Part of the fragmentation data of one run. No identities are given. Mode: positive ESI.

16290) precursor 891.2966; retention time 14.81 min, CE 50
# Ion m/z	Relative %
400.1623	19.71
445.2168	22.00
466.2744	23.96
467.1883	33.01
497.2101	29.86
508.2964	20.69
538.2258	27.17
546.2634	24.87
553.3092	39.53
554.2947	23.61
569.3093	24.07
607.3550	25.68
637.3354	22.96
654.3607	91.21
693.3891	26.22
734.4033	23.63
767.4406	100.00
768.4449	46.75
772.4297	36.33
772.9308	25.42
775.4404	23.22
840.4396	23.94
866.5159	29.25

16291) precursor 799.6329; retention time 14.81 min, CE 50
# Ion m/z	Relative %
774.5225	100.00

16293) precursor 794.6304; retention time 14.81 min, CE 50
# Ion m/z	Relative %
84.0806	98.44
86.0961	100.00
167.4686	85.06
465.1905	78.66

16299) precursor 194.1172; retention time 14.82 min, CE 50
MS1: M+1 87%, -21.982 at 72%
# Ion m/z	Relative %
58.0652	29.81
107.0495	30.15
135.0437	100.00
194.1179	85.74

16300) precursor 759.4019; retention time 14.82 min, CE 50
# Ion m/z	Relative %
655.3645	100.00

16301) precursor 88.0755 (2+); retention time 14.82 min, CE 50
# Ion m/z	Relative %
40.9755	9.64
41.7041	7.48
43.0179	16.21
55.3420	8.28
62.5433	7.23
66.2131	7.70
70.0650	53.76
72.6062	7.74
78.3840	7.04
86.4677	7.74
88.0756	100.00
93.4919	7.67

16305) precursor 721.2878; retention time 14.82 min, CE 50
# Ion m/z	Relative %
549.9789	100.00

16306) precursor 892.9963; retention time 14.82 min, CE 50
# Ion m/z	Relative %
593.6673	86.05
767.4376	100.00

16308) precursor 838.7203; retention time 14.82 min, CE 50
# Ion m/z	Relative %
100.9042	27.88
110.0714	100.00
120.0814	39.97
129.1027	33.18
310.1135	30.42

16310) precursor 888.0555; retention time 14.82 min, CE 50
# Ion m/z	Relative %
94.0401	34.64
110.0714	100.00
120.0815	52.10
129.1026	53.81
169.0390	41.06
419.8041	37.65
714.1615	36.96

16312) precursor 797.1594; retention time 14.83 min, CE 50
# Ion m/z	Relative %
400.6719	28.56
450.2540	23.15
467.1877	45.91
494.9441	26.72
524.2462	36.17
538.2245	45.76
546.2659	31.26
553.3097	39.09
635.3365	39.59
637.3259	27.74
654.3646	100.00
655.3630	34.83
671.3667	41.60
708.3763	33.69
734.4230	38.72
749.4390	41.13
750.4231	33.66
761.4163	35.65
767.4397	90.33
772.4225	37.68
795.4232	42.34

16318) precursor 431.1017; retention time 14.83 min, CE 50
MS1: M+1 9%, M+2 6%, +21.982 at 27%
# Ion m/z	Relative %
50.0013	59.62
84.0449	66.55
112.0257	68.51
130.0501	82.76
134.9358	55.52
177.0336	100.00
196.2030	62.70

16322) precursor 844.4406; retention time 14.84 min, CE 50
# Ion m/z	Relative %
530.9644	100.00

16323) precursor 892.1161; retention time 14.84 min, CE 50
# Ion m/z	Relative %
432.1825	92.70
451.5783	88.43
460.6595	100.00
563.5866	85.80
564.2906	98.40

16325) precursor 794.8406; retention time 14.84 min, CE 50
# Ion m/z	Relative %
86.0965	90.28
120.0810	100.00
122.1353	78.22
292.8892	93.02

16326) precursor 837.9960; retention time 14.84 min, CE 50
# Ion m/z	Relative %
1106.3694	90.38
1652.7084	100.00

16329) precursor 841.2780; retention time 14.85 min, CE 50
# Ion m/z	Relative %
423.1976	18.48
466.2771	17.80
467.1895	35.13
524.2394	16.53
538.2269	26.29
553.3080	40.72
607.3495	18.07
612.3824	19.30
637.3353	23.51
654.3564	100.00
655.3617	30.20
656.3666	34.42
708.3810	17.96
726.3825	20.08
750.4348	24.04
767.4456	85.50
768.4481	36.40
769.4365	20.85
772.9272	29.08
773.4312	17.10
777.4218	22.69
786.4461	17.74
792.4307	17.33
795.4174	16.83
806.4381	27.71
820.4872	23.35
839.4385	18.92
841.2879	28.59

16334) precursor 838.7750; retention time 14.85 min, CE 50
# Ion m/z	Relative %
110.0714	100.00
120.0807	75.00
129.1029	37.23
541.2449	39.21
716.5862	39.40

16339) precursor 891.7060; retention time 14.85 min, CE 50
# Ion m/z	Relative %
428.2315	67.04
654.3700	84.77
655.3632	100.00

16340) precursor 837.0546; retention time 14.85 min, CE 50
# Ion m/z	Relative %
110.0716	100.00
445.7621	32.13
612.6486	25.98
690.4307	28.03

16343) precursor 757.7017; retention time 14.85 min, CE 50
# Ion m/z	Relative %
654.3619	100.00

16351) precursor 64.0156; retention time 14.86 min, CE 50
# Ion m/z	Relative %
40.6796	76.32
42.9975	73.88
43.0428	68.51
44.4374	100.00
44.4697	71.09
45.7954	70.31
46.3430	69.78
46.9489	72.66
51.4363	74.66
51.6067	69.29
51.8406	77.00
52.7015	75.98
52.7854	68.41
52.8317	85.25
57.2345	78.22
57.6619	69.38
57.6747	70.12
59.6438	71.78
60.0409	68.46
61.9604	74.32

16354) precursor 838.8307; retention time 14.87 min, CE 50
# Ion m/z	Relative %
95.9494	27.29
110.0716	100.00
120.0807	35.84
202.2142	31.23
495.1949	32.42
637.4180	33.11

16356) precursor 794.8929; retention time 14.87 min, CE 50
# Ion m/z	Relative %
91.7398	52.25
110.0715	100.00
228.4358	60.99
268.4470	48.68
522.2754	53.32

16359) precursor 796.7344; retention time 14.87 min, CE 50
# Ion m/z	Relative %
497.2142	42.21
553.3104	52.29
637.3301	44.26
654.3536	66.55
655.3534	40.55
700.1405	42.85
737.3984	45.51
767.4398	100.00

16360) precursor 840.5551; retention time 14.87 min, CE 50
# Ion m/z	Relative %
655.7324	54.49
701.8008	46.48
767.4419	100.00

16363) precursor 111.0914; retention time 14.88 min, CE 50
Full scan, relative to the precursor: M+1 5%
# Ion m/z	Relative %
70.0651	18.35
111.0916	100.00

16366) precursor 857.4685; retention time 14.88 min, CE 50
# Ion m/z	Relative %
1316.8934	98.34
1921.9589	94.58
2556.7598	100.00

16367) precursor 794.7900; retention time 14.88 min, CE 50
# Ion m/z	Relative %
91.6398	57.13
110.0715	100.00
112.1610	52.73
112.6633	54.00
127.3473	53.81
264.1079	63.04
517.2861	62.30

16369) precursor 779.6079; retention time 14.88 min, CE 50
# Ion m/z	Relative %
411.8989	89.75
438.7382	100.00
489.8303	94.24

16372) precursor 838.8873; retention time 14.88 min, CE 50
# Ion m/z	Relative %
87.6640	25.07
93.8063	25.76
110.0713	100.00
120.0813	36.01
129.1028	27.88
131.4839	31.42
330.6253	28.56

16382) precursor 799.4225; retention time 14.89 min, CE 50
# Ion m/z	Relative %
654.3601	100.00
680.8980	86.12

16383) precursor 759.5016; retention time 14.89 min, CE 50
# Ion m/z	Relative %
425.1932	80.80
648.3551	100.00

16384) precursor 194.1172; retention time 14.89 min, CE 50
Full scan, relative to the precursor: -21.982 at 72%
# Ion m/z	Relative %
58.0652	25.20
87.9744	9.61
107.0491	20.70
135.0439	100.00
194.1173	59.91

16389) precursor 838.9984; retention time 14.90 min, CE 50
# Ion m/z	Relative %
110.0717	100.00
120.0808	59.77
129.1024	34.30
131.1084	31.62
363.0479	30.62
400.4148	32.13
447.9155	31.84
534.3294	27.93
626.4930	30.08
735.9846	28.66

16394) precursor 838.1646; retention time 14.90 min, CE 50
# Ion m/z	Relative %
110.0714	100.00
161.1977	55.96
169.8512	49.27
213.1833	52.78
381.4443	52.83
588.9760	54.25

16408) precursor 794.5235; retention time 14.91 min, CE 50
# Ion m/z	Relative %
84.0805	77.00
102.1329	62.30
110.0714	100.00
147.8076	62.79
186.8544	68.36
332.8667	71.53
639.6608	72.80
745.1102	63.87

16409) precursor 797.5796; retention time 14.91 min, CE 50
# Ion m/z	Relative %
467.1902	34.25
553.3134	48.22
554.3054	25.44
654.3609	100.00
664.3561	36.13
726.3934	26.98
767.4414	54.44
794.9529	39.84

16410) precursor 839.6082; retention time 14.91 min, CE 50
# Ion m/z	Relative %
110.0713	100.00
120.0809	59.28
129.1031	54.83
190.1547	31.71

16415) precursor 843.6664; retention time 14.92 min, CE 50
# Ion m/z	Relative %
433.5758	84.65
654.3499	100.00

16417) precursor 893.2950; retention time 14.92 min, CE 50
# Ion m/z	Relative %
416.1443	70.84
654.3596	100.00
718.0314	80.16
767.4423	97.45
772.4142	96.56

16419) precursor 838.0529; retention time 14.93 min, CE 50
# Ion m/z	Relative %
864.9691	79.30
1364.3567	90.38
2878.1182	100.00

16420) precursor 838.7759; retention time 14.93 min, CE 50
# Ion m/z	Relative %
110.0717	100.00
120.0808	36.96
129.1022	62.55
140.0442	28.88

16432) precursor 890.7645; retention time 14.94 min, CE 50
# Ion m/z	Relative %
400.1614	17.59
441.1941	19.07
445.2090	24.83
467.1887	31.76
476.2616	18.41
497.2116	18.84
499.2574	19.15
524.2420	23.99
553.3098	45.26
576.3208	17.50
610.3263	22.97
636.8490	22.79
654.3622	80.37
655.3591	26.95
693.3799	30.96
720.3798	17.42
737.4022	26.83
749.4409	26.71
750.4398	17.13
763.4215	22.14
767.4392	100.00
768.4459	35.62
772.4221	33.86
772.9330	25.98
779.4200	19.32
795.4130	23.39
820.4792	30.05
866.5076	24.77

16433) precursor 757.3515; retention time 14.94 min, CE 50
# Ion m/z	Relative %
516.5529	49.15
622.3546	48.22
654.3586	100.00
720.3719	45.36

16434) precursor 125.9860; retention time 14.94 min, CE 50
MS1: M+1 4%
# Ion m/z	Relative %
47.9678	27.88
75.0897	23.95
84.9597	62.50
108.0445	100.00

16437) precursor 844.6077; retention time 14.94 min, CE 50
# Ion m/z	Relative %
845.1656	100.00
857.3845	89.40
1140.1915	69.68
2927.4058	73.88

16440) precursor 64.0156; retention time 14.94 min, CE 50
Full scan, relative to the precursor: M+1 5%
# Ion m/z	Relative %
52.1183	100.00

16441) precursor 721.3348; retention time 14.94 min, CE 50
# Ion m/z	Relative %
538.4457	84.08
713.2320	100.00

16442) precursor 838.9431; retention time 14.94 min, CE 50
# Ion m/z	Relative %
110.0714	100.00
120.0805	44.07
129.1030	47.71
254.0782	39.14
336.8291	36.87
374.4503	40.72
381.7965	36.25
786.0671	49.17

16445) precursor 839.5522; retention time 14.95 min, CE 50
# Ion m/z	Relative %
103.0023	35.94
110.0714	100.00
121.0014	33.57
129.1025	50.44

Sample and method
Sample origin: Homo sapiens (uninfected)
Mass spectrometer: Thermo Orbitrap Exploris 240
Time: 12 h
Material: red blood cells
Dose: 41 µM
Health: uninfected
Sample: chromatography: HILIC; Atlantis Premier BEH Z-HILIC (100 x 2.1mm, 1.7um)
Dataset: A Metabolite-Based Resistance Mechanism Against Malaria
